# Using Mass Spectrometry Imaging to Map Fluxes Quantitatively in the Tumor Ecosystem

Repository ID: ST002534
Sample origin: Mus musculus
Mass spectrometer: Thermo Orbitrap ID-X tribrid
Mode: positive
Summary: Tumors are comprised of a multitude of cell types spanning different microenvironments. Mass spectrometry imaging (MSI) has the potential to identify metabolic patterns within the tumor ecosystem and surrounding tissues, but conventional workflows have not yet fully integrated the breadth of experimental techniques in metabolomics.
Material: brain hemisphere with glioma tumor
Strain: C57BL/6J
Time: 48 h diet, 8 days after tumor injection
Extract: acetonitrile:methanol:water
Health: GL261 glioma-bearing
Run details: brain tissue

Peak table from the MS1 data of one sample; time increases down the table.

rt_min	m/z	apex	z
1.10	202.180	3.2e4	-
1.10	86.060	2.9e4	-
1.10	121.965	2.2e4	-
1.10	770.561	1.8e4	-
1.13	102.128	5.0e4	-
1.13	114.066	4.4e4	-
1.13	139.050	2.8e4	-
1.13	663.576	2.2e4	-
1.13	234.077	2.0e4	-
1.16	104.070	2.6e4	-
1.16	838.563	2.5e4	1
1.16	781.594	9.7e3	-
1.19	136.062	3.4e4	-
1.19	185.128	1.8e4	-
1.19	84.510	1.5e4	-
1.19	132.056	1.3e4	-
1.19	704.523	9.7e3	-
1.19	199.180	9.2e3	-
1.19	879.572	8.8e3	-
1.19	659.543	7.4e3	-
1.19	99.055	6.7e3	-
1.22	566.551	2.0e4	-
1.22	145.133	1.6e4	-
1.22	218.138	1.3e4	-
1.22	726.543	1.1e4	-
1.22	154.050	1.0e4	-
1.22	116.143	9.5e3	-
1.22	778.540	7.4e3	-
1.25	812.545	3.2e4	1
1.25	96.044	2.9e4	-
1.25	210.080	2.6e4	-
1.25	88.112	1.7e4	-
1.25	153.066	1.6e4	-
1.25	884.545	1.5e4	-
1.25	241.154	1.1e4	-
1.25	612.555	1.0e4	-
1.25	228.196	6.1e3	-
1.28	124.052	1.7e4	-
1.28	840.640	8.2e3	-
1.31	80.049	4.4e4	-
